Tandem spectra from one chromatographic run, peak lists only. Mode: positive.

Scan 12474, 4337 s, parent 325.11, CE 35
1) 268.132, Intensität 100.0
2) 269.264, Intensität 42.4
3) 288.823, Intensität 9.9
4) 307.181, Intensität 9.5

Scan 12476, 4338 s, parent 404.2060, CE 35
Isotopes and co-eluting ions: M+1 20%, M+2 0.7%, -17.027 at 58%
1) 387.126, Intensität 100.0

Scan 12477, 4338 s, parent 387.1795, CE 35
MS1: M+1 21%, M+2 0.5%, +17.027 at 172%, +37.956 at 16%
1) 118.923, Intensität 16.6
2) 126.943, Intensität 23.5
3) 137.027, Intensität 8.1
4) 144.877, Intensität 8.9
5) 232.991, Intensität 28.7
6) 245.024, Intensität 8.8
7) 263.067, Intensität 52.3
8) 265.128, Intensität 30.6
9) 281.073, Intensität 100.0
10) 369.270, Intensität 21.0

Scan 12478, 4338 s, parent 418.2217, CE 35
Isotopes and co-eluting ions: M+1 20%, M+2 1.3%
1) 267.108, Intensität 4.5
2) 281.061, Intensität 7.2
3) 369.211, Intensität 4.6
4) 387.219, Intensität 100.0

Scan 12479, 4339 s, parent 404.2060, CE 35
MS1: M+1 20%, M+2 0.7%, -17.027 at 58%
1) 387.460, Intensität 22.0
2) 388.155, Intensität 100.0

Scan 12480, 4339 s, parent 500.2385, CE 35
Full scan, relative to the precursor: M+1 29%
1) 240.841, Intensität 51.9
2) 385.188, Intensität 100.0
3) 424.387, Intensität 98.0
4) 425.213, Intensität 86.5
5) 435.844, Intensität 66.1
6) 457.993, Intensität 40.4
7) 464.376, Intensität 43.2
8) 479.277, Intensität 51.4
9) 481.307, Intensität 50.1
10) 482.425, Intensität 64.9

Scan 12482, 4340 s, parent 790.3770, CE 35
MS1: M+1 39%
1) 403.966, Intensität 100.0
2) 688.315, Intensität 50.4
3) 736.775, Intensität 63.3
4) 761.319, Intensität 20.8
5) 771.555, Intensität 87.7
6) 776.776, Intensität 75.7

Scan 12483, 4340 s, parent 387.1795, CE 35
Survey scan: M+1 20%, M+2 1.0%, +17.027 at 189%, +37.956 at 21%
1) 118.916, Intensität 14.1
2) 126.954, Intensität 22.4
3) 145.018, Intensität 12.4
4) 159.207, Intensität 6.3
5) 233.073, Intensität 7.6
6) 245.183, Intensität 14.9
7) 263.010, Intensität 66.6
8) 265.166, Intensität 36.1
9) 281.075, Intensität 100.0
10) 369.085, Intensität 28.0

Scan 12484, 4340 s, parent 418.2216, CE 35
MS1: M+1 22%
1) 281.097, Intensität 6.2
2) 369.204, Intensität 4.6
3) 387.108, Intensität 100.0

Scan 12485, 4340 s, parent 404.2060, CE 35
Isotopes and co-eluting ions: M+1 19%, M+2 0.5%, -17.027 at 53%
1) 388.019, Intensität 100.0

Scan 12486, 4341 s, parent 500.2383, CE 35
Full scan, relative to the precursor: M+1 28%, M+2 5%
1) 298.231, Intensität 16.3
2) 342.391, Intensität 12.8
3) 370.397, Intensität 13.8
4) 377.343, Intensität 19.8
5) 379.953, Intensität 16.0
6) 387.117, Intensität 12.8
7) 452.399, Intensität 18.2
8) 457.999, Intensität 32.8
9) 464.274, Intensität 24.7
10) 465.216, Intensität 100.0

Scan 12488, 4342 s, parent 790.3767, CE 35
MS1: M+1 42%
1) 319.102, Intensität 8.8
2) 398.026, Intensität 13.2
3) 402.720, Intensität 25.8
4) 425.295, Intensität 36.0
5) 620.068, Intensität 25.0
6) 648.808, Intensität 14.7
7) 658.517, Intensität 23.1
8) 754.194, Intensität 14.7
9) 771.977, Intensität 100.0

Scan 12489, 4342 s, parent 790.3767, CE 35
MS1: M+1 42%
1) 322.257, Intensität 9.0
2) 586.530, Intensität 17.8
3) 661.180, Intensität 37.5
4) 755.107, Intensität 100.0
5) 773.483, Intensität 61.9

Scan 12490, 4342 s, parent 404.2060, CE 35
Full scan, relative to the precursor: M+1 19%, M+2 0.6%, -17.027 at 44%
1) 355.236, Intensität 5.2
2) 356.332, Intensität 6.4
3) 387.420, Intensität 23.5
4) 388.129, Intensität 100.0

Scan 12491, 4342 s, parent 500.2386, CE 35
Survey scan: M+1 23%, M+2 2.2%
1) 176.065, Intensität 29.6
2) 251.758, Intensität 14.8
3) 281.203, Intensität 21.1
4) 346.378, Intensität 18.3
5) 399.797, Intensität 28.4
6) 431.224, Intensität 17.8
7) 451.409, Intensität 14.4
8) 455.424, Intensität 20.6
9) 469.021, Intensität 34.3
10) 482.283, Intensität 100.0

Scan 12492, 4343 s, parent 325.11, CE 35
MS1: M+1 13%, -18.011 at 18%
1) 212.160, Intensität 4.1
2) 268.133, Intensität 100.0
3) 269.276, Intensität 53.4
4) 289.027, Intensität 11.2
5) 307.284, Intensität 11.9

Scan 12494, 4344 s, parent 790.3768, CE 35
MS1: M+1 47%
1) 216.443, Intensität 100.0
2) 507.322, Intensität 76.5
3) 576.877, Intensität 20.8
4) 718.492, Intensität 40.8

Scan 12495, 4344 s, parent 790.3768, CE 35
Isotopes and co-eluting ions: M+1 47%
1) 404.286, Intensität 27.6
2) 424.117, Intensität 35.5
3) 531.630, Intensität 18.0
4) 643.421, Intensität 27.2
5) 661.650, Intensität 14.0
6) 690.621, Intensität 34.5
7) 744.753, Intensität 37.3
8) 747.096, Intensität 30.8
9) 773.953, Intensität 100.0
10) 776.770, Intensität 30.7

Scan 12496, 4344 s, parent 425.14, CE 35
1) 207.180, Intensität 48.2
2) 247.205, Intensität 28.4
3) 263.196, Intensität 26.0
4) 273.769, Intensität 19.9
5) 367.361, Intensität 36.3
6) 375.267, Intensität 57.6
7) 377.926, Intensität 41.5
8) 399.809, Intensität 21.9
9) 407.193, Intensität 100.0
10) 415.957, Intensität 88.7

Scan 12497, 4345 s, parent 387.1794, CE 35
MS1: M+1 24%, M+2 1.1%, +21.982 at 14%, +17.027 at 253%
1) 120.041, Intensität 18.7
2) 246.309, Intensität 14.3
3) 264.192, Intensität 39.5
4) 281.066, Intensität 52.8
5) 282.203, Intensität 31.2
6) 295.019, Intensität 15.8
7) 339.335, Intensität 13.5
8) 353.141, Intensität 14.7
9) 370.309, Intensität 100.0
10) 371.255, Intensität 49.7

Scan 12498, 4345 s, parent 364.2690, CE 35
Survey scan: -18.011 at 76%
1) 137.083, Intensität 14.2
2) 185.213, Intensität 9.0
3) 203.053, Intensität 25.4
4) 223.150, Intensität 8.8
5) 270.338, Intensität 8.5
6) 305.190, Intensität 100.0
7) 319.962, Intensität 11.7
8) 328.839, Intensität 7.8
9) 346.125, Intensität 66.2
10) 347.225, Intensität 87.2

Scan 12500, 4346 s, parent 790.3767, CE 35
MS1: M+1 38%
1) 523.016, Intensität 23.4
2) 579.535, Intensität 21.2
3) 637.586, Intensität 100.0
4) 773.974, Intensität 25.5

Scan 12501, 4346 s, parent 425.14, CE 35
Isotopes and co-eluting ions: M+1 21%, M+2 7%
1) 238.834, Intensität 10.7
2) 295.324, Intensität 8.3
3) 309.248, Intensität 51.6
4) 341.058, Intensität 18.0
5) 350.782, Intensität 30.7
6) 371.362, Intensität 11.5
7) 379.120, Intensität 9.9
8) 383.032, Intensität 14.0
9) 406.702, Intensität 21.9
10) 407.447, Intensität 100.0

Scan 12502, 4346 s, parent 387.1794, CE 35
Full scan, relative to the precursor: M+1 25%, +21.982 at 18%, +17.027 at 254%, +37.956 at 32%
1) 119.904, Intensität 20.8
2) 196.001, Intensität 20.3
3) 245.851, Intensität 22.7
4) 281.117, Intensität 100.0
5) 281.979, Intensität 74.3
6) 289.038, Intensität 27.4
7) 297.361, Intensität 47.9
8) 299.028, Intensität 38.6
9) 339.247, Intensität 26.9
10) 366.932, Intensität 63.4

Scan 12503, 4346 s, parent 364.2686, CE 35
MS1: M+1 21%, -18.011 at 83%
1) 110.919, Intensität 13.4
2) 133.080, Intensität 11.8
3) 140.820, Intensität 19.9
4) 165.059, Intensität 29.3
5) 183.216, Intensität 11.3
6) 277.220, Intensität 35.8
7) 305.105, Intensität 75.4
8) 328.367, Intensität 27.8
9) 346.245, Intensität 91.5
10) 347.235, Intensität 100.0

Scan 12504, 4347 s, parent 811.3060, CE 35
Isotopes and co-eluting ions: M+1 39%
1) 249.230, Intensität 28.1
2) 395.067, Intensität 44.2
3) 579.653, Intensität 15.7
4) 684.179, Intensität 30.9
5) 713.726, Intensität 19.0
6) 723.719, Intensität 18.1
7) 750.469, Intensität 34.2
8) 768.675, Intensität 22.8
9) 793.685, Intensität 25.3
10) 804.960, Intensität 100.0

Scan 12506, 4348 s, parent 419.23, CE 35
1) 268.054, Intensität 4.9
2) 282.249, Intensität 6.7
3) 387.297, Intensität 28.3
4) 388.225, Intensität 100.0

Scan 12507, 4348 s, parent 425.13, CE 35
1) 313.023, Intensität 58.9
2) 327.653, Intensität 75.3
3) 362.311, Intensität 100.0
4) 385.472, Intensität 89.3
5) 407.445, Intensität 91.3

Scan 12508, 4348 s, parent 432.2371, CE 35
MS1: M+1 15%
1) 267.164, Intensität 12.7
2) 281.180, Intensität 8.3
3) 369.271, Intensität 8.3
4) 387.080, Intensität 100.0
5) 413.952, Intensität 6.0
6) 416.848, Intensität 6.4

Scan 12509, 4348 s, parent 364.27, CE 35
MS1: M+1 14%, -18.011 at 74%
1) 130.931, Intensität 14.2
2) 203.022, Intensität 18.5
3) 211.105, Intensität 6.9
4) 277.175, Intensität 8.7
5) 305.102, Intensität 100.0
6) 308.309, Intensität 8.0
7) 322.922, Intensität 7.5
8) 329.296, Intensität 9.9
9) 346.148, Intensität 64.8
10) 347.301, Intensität 54.5

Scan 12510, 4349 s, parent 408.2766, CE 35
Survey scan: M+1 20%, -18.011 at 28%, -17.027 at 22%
1) 214.191, Intensität 14.8
2) 247.107, Intensität 16.7
3) 289.256, Intensität 14.6
4) 301.196, Intensität 13.7
5) 317.115, Intensität 21.2
6) 318.353, Intensität 23.7
7) 355.353, Intensität 29.5
8) 359.406, Intensität 16.7
9) 390.478, Intensität 100.0
10) 391.148, Intensität 40.0

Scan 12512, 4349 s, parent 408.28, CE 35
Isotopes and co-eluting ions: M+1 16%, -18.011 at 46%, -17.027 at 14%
1) 256.929, Intensität 29.2
2) 289.101, Intensität 41.9
3) 332.307, Intensität 20.7
4) 337.265, Intensität 52.1
5) 341.403, Intensität 28.1
6) 355.254, Intensität 22.9
7) 359.225, Intensität 20.9
8) 373.027, Intensität 23.0
9) 390.243, Intensität 100.0
10) 391.316, Intensität 43.9

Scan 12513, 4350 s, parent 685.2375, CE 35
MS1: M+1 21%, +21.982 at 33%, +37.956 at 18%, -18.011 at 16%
1) 355.859, Intensität 33.4
2) 397.197, Intensität 37.4
3) 429.193, Intensität 18.2
4) 666.164, Intensität 68.8
5) 666.982, Intensität 100.0

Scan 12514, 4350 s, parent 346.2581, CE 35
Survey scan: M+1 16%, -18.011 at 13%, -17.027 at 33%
1) 187.237, Intensität 31.9
2) 223.093, Intensität 21.7
3) 235.214, Intensität 37.7
4) 241.255, Intensität 29.9
5) 275.201, Intensität 46.5
6) 279.237, Intensität 27.8
7) 293.255, Intensität 71.3
8) 297.156, Intensität 32.6
9) 311.039, Intensität 29.1
10) 328.400, Intensität 100.0

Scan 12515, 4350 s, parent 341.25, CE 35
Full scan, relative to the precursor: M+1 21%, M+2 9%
1) 247.134, Intensität 5.6
2) 323.250, Intensität 100.0

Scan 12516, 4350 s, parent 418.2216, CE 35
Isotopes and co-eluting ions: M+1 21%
1) 281.114, Intensität 4.2
2) 370.259, Intensität 10.7
3) 387.196, Intensität 12.6
4) 388.137, Intensität 100.0
5) 401.271, Intensität 5.6

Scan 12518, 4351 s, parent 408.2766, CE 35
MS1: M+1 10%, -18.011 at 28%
1) 247.176, Intensität 15.8
2) 289.094, Intensität 17.3
3) 295.301, Intensität 18.1
4) 323.377, Intensität 44.6
5) 341.302, Intensität 20.8
6) 355.201, Intensität 46.2
7) 364.130, Intensität 35.2
8) 372.952, Intensität 27.3
9) 390.278, Intensität 100.0
10) 391.115, Intensität 55.2

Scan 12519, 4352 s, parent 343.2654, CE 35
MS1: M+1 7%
1) 325.301, Intensität 100.0

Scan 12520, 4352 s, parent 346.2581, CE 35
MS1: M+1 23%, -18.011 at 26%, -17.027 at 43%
1) 146.874, Intensität 19.1
2) 183.099, Intensität 18.8
3) 240.974, Intensität 44.0
4) 253.023, Intensität 23.5
5) 275.122, Intensität 25.6
6) 293.305, Intensität 93.9
7) 297.170, Intensität 31.5
8) 311.025, Intensität 64.2
9) 328.314, Intensität 100.0
10) 329.111, Intensität 24.7

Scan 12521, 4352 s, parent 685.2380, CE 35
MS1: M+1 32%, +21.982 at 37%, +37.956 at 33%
1) 309.256, Intensität 33.3
2) 430.500, Intensität 59.7
3) 481.340, Intensität 86.6
4) 486.007, Intensität 49.1
5) 502.654, Intensität 66.7
6) 648.908, Intensität 46.9
7) 649.653, Intensität 36.2
8) 666.505, Intensität 26.0
9) 667.374, Intensität 100.0
10) 669.966, Intensität 43.3

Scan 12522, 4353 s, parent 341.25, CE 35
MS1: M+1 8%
1) 247.137, Intensität 8.3
2) 323.266, Intensität 100.0

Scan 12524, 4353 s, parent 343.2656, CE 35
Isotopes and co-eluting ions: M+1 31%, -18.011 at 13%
1) 307.224, Intensität 6.0
2) 325.258, Intensität 100.0

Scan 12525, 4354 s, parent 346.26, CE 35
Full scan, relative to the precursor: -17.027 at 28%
1) 223.040, Intensität 30.8
2) 239.292, Intensität 28.9
3) 241.131, Intensität 38.0
4) 275.250, Intensität 100.0
5) 283.081, Intensität 28.6
6) 293.340, Intensität 58.8
7) 297.152, Intensität 46.2
8) 311.036, Intensität 44.4
9) 328.166, Intensität 92.1
10) 329.175, Intensität 44.2

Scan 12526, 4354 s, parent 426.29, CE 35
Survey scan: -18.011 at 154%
1) 245.310, Intensität 29.6
2) 264.105, Intensität 16.8
3) 372.194, Intensität 23.1
4) 373.371, Intensität 32.5
5) 377.122, Intensität 23.1
6) 385.047, Intensität 22.3
7) 405.125, Intensität 11.3
8) 408.416, Intensität 100.0
9) 409.333, Intensität 34.2

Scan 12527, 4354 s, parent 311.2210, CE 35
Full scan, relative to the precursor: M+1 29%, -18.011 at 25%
1) 197.060, Intensität 4.2
2) 275.222, Intensität 15.9
3) 293.232, Intensität 100.0

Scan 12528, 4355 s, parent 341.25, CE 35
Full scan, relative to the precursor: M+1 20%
1) 122.949, Intensität 4.3
2) 305.233, Intensität 4.4
3) 323.229, Intensität 100.0

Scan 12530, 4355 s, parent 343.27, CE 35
1) 325.286, Intensität 100.0

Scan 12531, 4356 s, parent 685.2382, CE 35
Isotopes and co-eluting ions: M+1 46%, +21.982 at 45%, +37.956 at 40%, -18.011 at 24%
1) 327.198, Intensität 36.2
2) 342.796, Intensität 55.5
3) 566.819, Intensität 24.9
4) 582.607, Intensität 100.0
5) 621.577, Intensität 39.3
6) 641.154, Intensität 34.0
7) 648.474, Intensität 53.8
8) 649.332, Intensität 20.1
9) 666.567, Intensität 38.0
10) 669.389, Intensität 35.1

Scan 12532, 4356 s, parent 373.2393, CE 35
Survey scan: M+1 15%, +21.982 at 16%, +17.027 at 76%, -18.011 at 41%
1) 168.913, Intensität 5.2
2) 260.988, Intensität 4.0
3) 273.137, Intensität 4.1
4) 327.382, Intensität 4.8
5) 337.276, Intensität 18.1
6) 345.404, Intensität 4.6
7) 355.267, Intensität 100.0

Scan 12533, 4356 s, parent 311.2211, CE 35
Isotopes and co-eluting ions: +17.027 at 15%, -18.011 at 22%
1) 225.110, Intensität 5.9
2) 238.952, Intensität 12.8
3) 275.049, Intensität 13.1
4) 293.288, Intensität 100.0

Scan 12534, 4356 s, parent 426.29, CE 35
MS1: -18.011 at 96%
1) 237.766, Intensität 11.7
2) 336.954, Intensität 31.0
3) 344.067, Intensität 10.4
4) 380.047, Intensität 28.8
5) 384.817, Intensität 11.4
6) 385.442, Intensität 13.8
7) 391.130, Intensität 15.9
8) 395.123, Intensität 10.6
9) 408.266, Intensität 100.0
10) 409.461, Intensität 14.0

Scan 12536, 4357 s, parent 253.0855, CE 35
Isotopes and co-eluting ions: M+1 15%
1) 128.978, Intensität 25.1
2) 150.995, Intensität 87.8
3) 176.964, Intensität 16.5
4) 195.101, Intensität 12.4
5) 199.188, Intensität 17.7
6) 207.188, Intensität 32.3
7) 217.071, Intensität 32.2
8) 225.119, Intensität 33.9
9) 235.189, Intensität 100.0
10) 238.101, Intensität 13.5

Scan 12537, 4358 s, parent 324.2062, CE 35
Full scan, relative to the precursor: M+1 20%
1) 268.223, Intensität 100.0

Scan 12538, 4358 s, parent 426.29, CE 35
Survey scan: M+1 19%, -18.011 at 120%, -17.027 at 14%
1) 126.871, Intensität 8.7
2) 133.125, Intensität 10.3
3) 211.239, Intensität 9.7
4) 247.093, Intensität 14.6
5) 303.340, Intensität 9.8
6) 368.208, Intensität 9.0
7) 385.470, Intensität 17.1
8) 403.250, Intensität 13.2
9) 408.105, Intensität 100.0
10) 409.355, Intensität 19.6

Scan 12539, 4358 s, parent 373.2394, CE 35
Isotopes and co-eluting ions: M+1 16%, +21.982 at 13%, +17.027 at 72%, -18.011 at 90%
1) 183.120, Intensität 10.0
2) 245.021, Intensität 5.1
3) 268.267, Intensität 25.5
4) 337.385, Intensität 4.6
5) 355.291, Intensität 100.0

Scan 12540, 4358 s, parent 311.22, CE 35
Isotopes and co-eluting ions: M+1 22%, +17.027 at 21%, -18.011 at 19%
1) 264.959, Intensität 5.5
2) 275.213, Intensität 15.9
3) 293.236, Intensität 100.0

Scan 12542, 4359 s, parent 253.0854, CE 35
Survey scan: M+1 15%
1) 151.031, Intensität 100.0
2) 151.873, Intensität 7.0
3) 175.209, Intensität 8.9
4) 182.902, Intensität 10.3
5) 188.911, Intensität 7.7
6) 197.199, Intensität 23.8
7) 211.161, Intensität 12.2
8) 225.218, Intensität 23.1
9) 235.069, Intensität 57.9
10) 238.154, Intensität 30.0

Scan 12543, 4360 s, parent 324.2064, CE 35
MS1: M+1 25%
1) 268.170, Intensität 100.0

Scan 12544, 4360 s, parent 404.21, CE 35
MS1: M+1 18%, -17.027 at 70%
1) 322.947, Intensität 5.8
2) 337.210, Intensität 33.1
3) 341.364, Intensität 6.6
4) 355.173, Intensität 100.0
5) 386.009, Intensität 8.7
6) 387.050, Intensität 78.0

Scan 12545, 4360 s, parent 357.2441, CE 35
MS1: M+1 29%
1) 312.066, Intensität 5.3
2) 323.264, Intensität 9.9
3) 327.977, Intensität 4.8
4) 341.231, Intensität 100.0

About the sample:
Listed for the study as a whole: food metagenome, blank sample
Mass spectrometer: LTQ-FT (Thermo Fisher Scientific)
Sample: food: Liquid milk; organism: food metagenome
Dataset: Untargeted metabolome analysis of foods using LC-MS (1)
